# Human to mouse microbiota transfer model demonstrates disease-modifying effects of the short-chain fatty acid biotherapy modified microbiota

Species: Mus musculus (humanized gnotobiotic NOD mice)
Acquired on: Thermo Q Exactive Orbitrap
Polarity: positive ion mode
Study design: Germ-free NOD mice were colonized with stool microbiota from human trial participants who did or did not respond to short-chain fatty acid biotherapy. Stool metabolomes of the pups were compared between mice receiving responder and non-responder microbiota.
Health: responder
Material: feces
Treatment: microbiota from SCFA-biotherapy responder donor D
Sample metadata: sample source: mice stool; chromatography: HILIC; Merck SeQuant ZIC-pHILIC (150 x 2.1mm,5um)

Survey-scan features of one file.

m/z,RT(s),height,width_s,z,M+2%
608.4680,191,5.2e6,18,1,-
490.4267,192,1.3e7,18,-,-
680.4753,192,7.1e6,14,1,10
495.3092,198,9.8e6,31,-,-
511.3041,199,6.4e6,30,-,-
429.3735,200,1.0e7,30,1,7
445.3685,201,6.5e6,32,-,-
374.3282,201,6.4e6,16,-,-
466.3902,201,5.6e6,33,-,-
734.5759,202,5.3e6,21,1,-
372.3114,205,7.9e7,34,1,-
355.2848,205,3.3e7,35,1,-
420.3120,205,2.6e7,36,1,-
370.2958,205,1.2e7,62,1,-
263.2375,205,8.9e6,36,1,-
337.2741,205,6.5e6,62,1,-
327.2326,205,6.4e6,17,-,-
394.2934,205,5.1e6,62,1,-
535.2717,206,7.7e6,53,-,-
314.2694,208,5.8e6,23,-,-
328.3216,209,9.3e6,75,1,-
326.3062,209,6.1e6,76,1,-
295.2274,210,1.5e7,24,1,-
299.2589,210,1.0e7,34,-,-
316.2851,210,7.9e6,23,1,-
277.2168,211,1.3e7,20,1,-
353.2692,211,1.2e7,58,-,-
283.2638,211,8.2e6,20,-,-
318.3009,211,7.4e6,20,-,-
597.3297,212,5.2e6,27,1,-
393.2866,215,1.2e7,61,-,-
293.2117,215,6.0e6,57,1,-
324.2902,216,1.1e7,71,1,-
297.2430,218,2.9e7,26,-,-
279.2325,218,2.4e7,31,1,-
332.2802,218,9.4e6,16,-,-
330.2649,219,5.3e6,20,-,-
315.2536,220,3.9e7,15,1,-
490.2920,220,2.6e7,21,1,7
300.2902,220,8.8e6,73,-,-
432.2391,220,6.2e6,62,-,-
702.4040,220,5.0e6,24,1,-
298.2465,222,6.3e6,24,-,-
304.2488,222,6.2e6,74,-,-
236.1135,222,5.9e6,16,1,-
281.2485,223,6.7e6,38,-,-
317.2698,228,7.6e6,19,-,-
568.3412,231,7.6e6,56,1,-
207.1597,237,4.2e7,20,1,-
522.3562,237,1.4e7,55,-,-
224.1863,238,2.2e7,21,1,-
585.2922,238,5.1e6,45,-,-
478.2936,239,1.3e7,52,1,-
524.3718,239,8.8e6,60,1,-
520.3398,240,1.7e7,52,-,-
480.3088,241,6.3e6,55,1,-
397.1796,242,9.3e6,17,1,-
454.2939,244,1.9e7,49,-,-
497.3453,245,7.8e6,50,-,-
333.2642,246,6.0e6,16,1,-
348.2747,247,5.4e6,14,1,-
496.3410,248,2.6e7,50,-,-
440.2780,251,4.1e7,42,-,-
422.3101,251,5.4e6,15,-,-
651.3610,252,8.7e6,38,-,-
521.3437,252,6.3e6,51,-,-
595.3414,257,5.1e6,29,-,-
426.2637,257,7.5e6,34,1,-
534.3308,258,5.5e6,26,-,-
593.3341,259,6.5e7,29,1,-
533.3283,262,1.8e7,29,-,-
591.3189,265,6.2e7,26,1,-
303.1708,265,1.5e7,21,1,-
441.3733,267,2.1e7,61,1,-
457.3683,267,9.7e6,43,-,-
441.2815,267,9.0e6,42,-,-
400.1396,277,6.5e6,6,1,-
452.3127,280,5.8e6,7,1,-
362.2543,281,1.7e7,6,1,-
639.3251,281,1.5e7,6,1,10
549.2919,282,7.1e6,6,1,-
441.3735,290,1.8e7,18,1,-
586.3421,293,5.4e6,41,-,-
457.3684,297,1.1e7,17,1,-
471.3476,297,5.5e6,16,-,-
426.3223,299,2.1e7,10,1,5
245.1864,299,5.7e6,11,1,-
362.2542,302,1.8e7,8,1,-
425.1924,302,1.2e7,15,1,-
556.2994,302,8.0e6,7,1,-
351.1552,302,6.8e6,15,1,-
291.1959,302,6.3e6,7,1,-
364.2705,302,6.1e6,5,-,-
378.2494,302,5.2e6,7,-,-
639.3247,303,2.0e7,6,1,10
542.2723,303,1.0e7,6,1,-
309.2066,303,8.8e6,11,1,-
549.2916,303,8.6e6,5,1,-
347.2436,303,6.7e6,5,1,-
391.2085,304,1.9e7,16,-,-
373.2339,307,1.1e7,17,-,-
613.2830,308,1.1e7,15,-,-
355.1869,309,6.2e6,18,-,-
448.2201,309,5.7e6,18,-,-
306.1490,310,5.4e6,20,-,-
349.1521,312,1.4e7,23,1,-
297.1438,312,7.6e6,59,-,-
210.1131,312,5.2e6,26,-,-
269.1751,313,5.7e6,17,1,-
239.1395,315,6.7e6,24,1,-
400.1392,315,6.1e6,20,1,-
297.1814,315,5.5e6,30,-,-
195.1232,316,6.6e6,22,1,-
311.1604,317,5.7e6,23,-,-
295.1658,318,5.0e6,32,-,-
238.0716,320,6.0e6,29,-,-
377.1924,321,8.4e6,26,-,-
211.1335,324,1.1e7,59,1,-
254.1504,324,8.6e6,64,-,-
253.1803,324,7.5e6,48,1,-
235.1698,324,5.5e6,43,-,-
442.3768,328,6.9e6,72,-,-
193.1229,328,6.5e6,54,-,-
467.2511,330,6.0e6,56,-,-
491.3738,335,5.0e6,76,-,-
439.3578,336,5.3e6,54,1,-
457.3684,339,1.4e7,76,1,-
441.3734,340,2.2e7,78,-,-
473.3633,340,6.5e6,70,1,-
253.0711,344,5.0e6,84,-,-
114.0916,346,9.9e6,59,-,-
309.0871,348,8.5e6,26,1,-
127.0390,351,5.0e6,78,-,-
288.1083,355,2.9e7,79,-,-
271.0817,356,1.1e8,78,1,-
219.0869,358,8.3e6,72,-,-
271.0610,361,9.0e6,57,-,-
100.0758,364,2.9e7,97,-,-
169.0976,364,1.8e7,102,-,-
212.0956,368,1.4e7,91,-,-
293.0636,383,2.2e7,85,-,-
155.0819,388,6.3e6,96,-,-
123.0555,432,3.8e7,86,-,-
426.3221,451,5.7e6,7,1,-
340.2600,454,3.8e7,9,2,-
239.1395,454,5.3e6,11,-,-
453.3443,455,1.7e8,7,1,5
227.1760,455,4.9e7,6,1,-
470.3710,455,3.7e7,7,1,3
400.1392,455,7.9e6,5,1,-
387.2497,455,7.9e6,8,1,-
520.3402,455,7.5e6,6,1,-
679.5120,456,8.4e7,7,1,9
496.3407,456,1.4e7,6,1,-
696.5388,456,1.2e7,6,1,-
475.3263,456,6.8e6,5,-,-
613.2829,456,2.7e7,9,-,-
377.1924,456,7.6e6,10,1,-
478.2938,456,6.6e6,6,1,-
235.1082,456,6.5e6,7,1,-
271.0817,457,1.6e8,5,1,-
288.1084,457,4.0e7,6,1,-
440.2779,457,3.9e7,5,1,-
454.2954,457,1.4e7,6,1,-
236.0924,457,1.2e7,5,-,-
322.1422,457,9.2e6,5,-,-
426.2623,457,8.5e6,5,-,-
127.0390,457,6.5e6,7,-,-
298.0971,457,5.9e6,5,-,-
254.1502,457,5.7e6,5,-,-
533.3274,457,4.9e6,8,-,-
123.0556,458,9.9e7,4,1,-
160.0973,458,5.4e7,5,1,-
297.1813,458,2.5e7,5,-,-
303.1344,458,2.3e7,6,1,-
213.1240,458,2.1e7,6,1,-
591.3185,458,2.0e7,5,1,-
154.0979,458,1.6e7,5,-,-
382.1490,458,1.4e7,6,1,-
310.1475,458,1.3e7,6,-,-
312.1082,458,1.2e7,5,-,-
211.1083,458,1.1e7,6,-,-
240.1238,458,1.0e7,30,1,-
391.2081,458,1.0e7,12,1,-
155.0819,458,9.0e6,5,-,-
593.3323,458,6.6e6,5,1,-
425.1926,458,6.6e6,11,1,-
127.0504,458,6.6e6,5,-,-
342.1536,458,6.4e6,12,-,-
294.0976,458,5.7e6,6,-,-
310.1290,458,5.5e6,7,-,-
325.1757,458,5.4e6,10,1,-
312.1424,458,5.3e6,5,-,-
248.1143,458,4.9e6,6,-,-
309.0875,459,2.2e7,9,1,-
349.1519,459,8.9e6,7,-,-
283.1658,459,7.5e6,6,-,-
639.3246,459,5.9e6,12,1,-
210.1131,459,5.6e6,7,-,-
325.1386,460,5.1e6,8,1,-
273.0976,461,5.5e7,10,1,3
211.1336,461,1.3e7,5,1,-
225.1239,461,9.2e6,9,-,-
614.2858,461,8.8e6,9,1,-
193.1230,461,8.0e6,5,-,-
203.1396,461,7.8e6,8,-,-
253.1803,461,7.8e6,6,1,-
227.1028,461,7.2e6,14,-,-
258.1344,461,6.0e6,10,-,-
246.1706,461,5.8e6,5,-,-
235.1697,461,4.9e6,8,-,-
196.0975,462,1.2e7,15,1,-
218.0930,462,1.0e7,6,1,-
283.1082,462,7.5e6,8,-,-
142.0979,462,5.2e6,11,-,-
200.0924,463,9.3e6,15,-,-
174.1494,463,7.1e6,14,-,-
308.1726,463,6.9e6,10,-,-
285.1440,464,5.7e6,12,-,-
255.1458,465,2.7e7,11,1,-
222.0878,465,1.6e7,10,1,-
180.0661,465,6.1e6,14,-,-
238.1191,466,1.4e7,10,-,-
116.0708,466,1.4e7,10,-,-
229.1551,466,6.0e6,27,-,-
311.1608,466,4.9e6,21,-,-
235.1194,467,7.0e6,12,-,-
199.1084,468,7.6e7,14,1,1
140.0822,469,7.8e6,11,-,-
166.0867,469,5.4e6,14,-,-
190.1444,469,5.0e6,32,-,-
224.1033,470,2.2e7,12,1,-
251.1030,470,8.4e6,14,-,-
236.1034,470,7.1e6,23,-,-
258.1090,471,3.9e7,13,1,-
206.0930,471,6.3e6,12,1,-
170.0928,472,9.2e6,12,-,-
351.1680,473,9.1e6,20,-,-
198.0879,474,5.0e6,14,-,-
450.1613,475,3.9e7,17,1,5
455.1167,475,1.1e7,17,1,-
124.0396,476,8.8e7,14,1,-
241.0713,476,1.5e7,12,1,-
293.0637,476,5.1e6,18,-,-
238.1079,477,6.2e6,29,-,-
224.0593,479,5.5e6,19,-,-
230.1028,481,3.8e7,25,1,-
189.0876,481,4.9e6,13,-,-
206.0818,482,1.2e7,13,1,-
202.1080,482,5.7e6,53,-,-
174.0554,484,2.9e7,15,1,-
192.0660,485,3.2e8,15,1,1
146.0604,485,1.1e8,15,1,-
214.0480,485,2.8e7,14,1,-
228.0872,485,7.1e6,26,-,-
223.1083,485,6.3e6,32,-,-
212.1037,485,2.2e7,43,-,-
295.1655,485,5.8e6,15,-,-
240.0871,485,5.0e6,47,-,-
186.1243,488,3.1e7,15,-,-
243.1344,488,1.5e7,29,-,-
615.4042,489,1.9e7,24,1,12
377.1714,489,6.1e6,16,-,-
313.1395,489,5.9e6,43,-,-
185.0927,490,1.7e7,24,1,-
239.1142,490,8.2e6,21,-,-
248.0924,490,6.9e6,18,-,-
269.1497,490,6.4e6,42,-,-
226.0716,492,6.7e6,36,-,-
170.0817,493,1.4e7,93,-,-
250.1079,493,8.5e6,15,1,-
198.0767,494,1.0e7,19,-,-
180.0860,494,5.9e6,15,-,-
217.1187,494,5.0e6,35,-,-
224.0924,494,7.3e6,23,-,-
218.1028,495,1.9e7,35,-,-
113.0712,495,8.0e6,13,-,-
178.0902,496,1.2e8,15,1,-
158.0816,496,5.3e7,48,-,-
254.1028,496,9.6e6,24,-,-
241.1184,497,4.9e6,34,-,-
273.1450,498,7.9e6,42,1,-
128.0821,499,5.5e6,13,-,-
352.1992,500,5.5e6,17,1,-
244.1185,501,1.1e7,67,-,-
246.1341,502,5.6e6,31,-,-
311.1032,502,5.4e6,16,-,-
401.1154,505,5.0e6,13,1,-
283.1415,509,6.6e6,61,-,-
256.0823,509,5.9e6,54,-,-
243.0869,510,5.0e6,23,-,-
238.0717,513,1.9e7,15,1,-
234.0990,513,1.7e7,15,1,-
192.0885,513,1.5e7,15,1,-
250.1189,514,7.1e6,19,-,-
375.1930,515,7.5e6,17,1,-
264.1342,516,6.7e6,35,-,-
116.0708,517,1.7e7,17,1,-
190.0505,517,9.3e6,15,1,-
134.0815,518,2.7e7,15,1,-
319.1292,520,1.2e7,30,-,-
214.1193,521,6.2e6,21,-,-
220.1185,522,2.4e7,42,1,-
248.1138,522,7.3e6,37,-,-
242.1142,523,8.3e6,79,-,-
270.0966,523,6.7e6,29,-,-
256.1181,523,6.7e6,71,-,-
160.1336,524,3.2e7,16,1,-
229.1188,527,1.2e8,19,1,1
200.0924,527,2.3e7,21,1,-
251.1012,527,1.2e7,20,-,-
349.1610,527,1.1e7,55,-,-
172.0973,528,1.8e7,21,1,-
229.0980,530,5.5e6,16,-,-
222.1164,531,4.8e7,15,1,-
285.1566,533,1.4e7,58,-,-
257.1135,536,1.2e7,18,-,-
126.0552,536,1.2e7,125,-,-
190.1080,536,1.1e7,23,1,-
256.1299,536,9.4e6,38,-,-
300.1205,536,6.4e6,41,-,-
196.0975,539,1.3e7,21,1,-
230.0486,542,1.4e7,17,1,-
384.1771,542,1.0e7,28,-,-
130.1593,543,7.9e6,41,-,-
234.0770,543,4.9e6,32,-,-
269.1251,544,1.0e7,43,-,-
230.1503,545,9.9e6,18,1,-
308.1974,546,9.7e6,29,1,-
226.1290,546,6.6e6,24,-,-
379.1716,546,6.0e6,46,1,-
117.0548,546,5.1e6,19,-,-
332.1601,548,6.1e6,16,1,-
264.0983,549,1.7e7,20,-,-
258.1453,550,7.4e6,18,1,-
180.1024,552,7.3e7,15,1,-
231.0846,553,1.9e7,23,-,-
171.0770,553,7.8e6,35,1,29
150.1129,553,7.6e6,18,-,-
209.1035,554,7.1e6,18,-,-
164.0923,554,6.6e6,19,-,-
373.2337,555,7.2e6,58,-,-
197.0927,555,5.5e6,35,1,-
208.1185,555,5.3e6,18,-,-
616.1876,556,5.6e6,74,1,-
136.0621,558,1.9e7,15,1,-
238.1191,558,1.1e7,17,1,-
214.1081,558,8.8e6,32,-,-
269.1128,558,7.3e6,18,-,-
140.0709,558,4.9e6,21,-,-
137.0461,559,6.7e7,15,1,-
215.1031,559,4.3e7,26,-,-
188.0923,559,1.8e7,29,1,-
176.0923,559,8.6e6,48,-,-
208.0644,559,6.7e6,47,-,-
253.0936,559,6.6e6,16,-,-
184.0610,559,5.6e6,14,-,-
237.0856,559,5.6e6,23,-,-
240.0983,560,1.4e7,20,1,-
268.1183,562,9.8e6,26,-,-
278.0891,563,6.7e6,18,-,-
262.1656,564,5.6e6,14,-,-
146.0815,565,1.3e7,18,1,-
187.0720,567,9.9e6,15,1,7
156.0659,567,6.4e6,45,-,-
273.1450,568,7.6e6,45,-,-
258.1089,570,2.1e7,18,1,-
325.1516,570,1.1e7,28,-,-
146.1179,571,5.9e6,24,-,-
166.0728,572,1.8e7,15,1,-
216.1349,572,5.8e6,20,1,-
112.0395,573,7.7e6,13,-,-
281.1500,575,1.1e7,15,1,-
114.0664,576,6.4e6,16,-,-
213.1238,577,5.0e6,18,-,-
141.0662,578,1.1e8,35,1,-
206.1029,578,1.9e7,19,1,-
158.1180,578,7.7e6,21,-,-
256.0820,579,2.6e7,24,1,-
144.1023,579,2.3e7,15,1,-
294.1816,579,1.6e7,17,1,-
200.1036,579,1.0e7,29,1,-
144.0659,580,8.4e6,94,-,-
258.1336,582,7.8e6,20,-,-
177.0664,583,5.1e6,15,-,-
174.0766,584,2.5e7,42,-,-
247.1083,584,5.5e6,17,-,-
143.0818,585,7.7e6,16,1,-
271.1406,586,1.2e8,47,1,-
174.1130,587,9.2e6,17,1,-
260.0669,588,7.4e6,19,1,-
253.0935,589,5.4e6,15,-,-
286.1277,595,4.9e6,25,-,-
166.0867,595,1.6e8,15,1,1
120.0810,595,4.4e7,14,1,-
176.1140,595,2.0e7,14,-,-
217.1188,595,7.6e6,25,-,-
158.0928,595,7.5e6,23,-,-
186.0879,596,1.5e7,19,-,-
287.1238,596,5.5e6,63,1,-
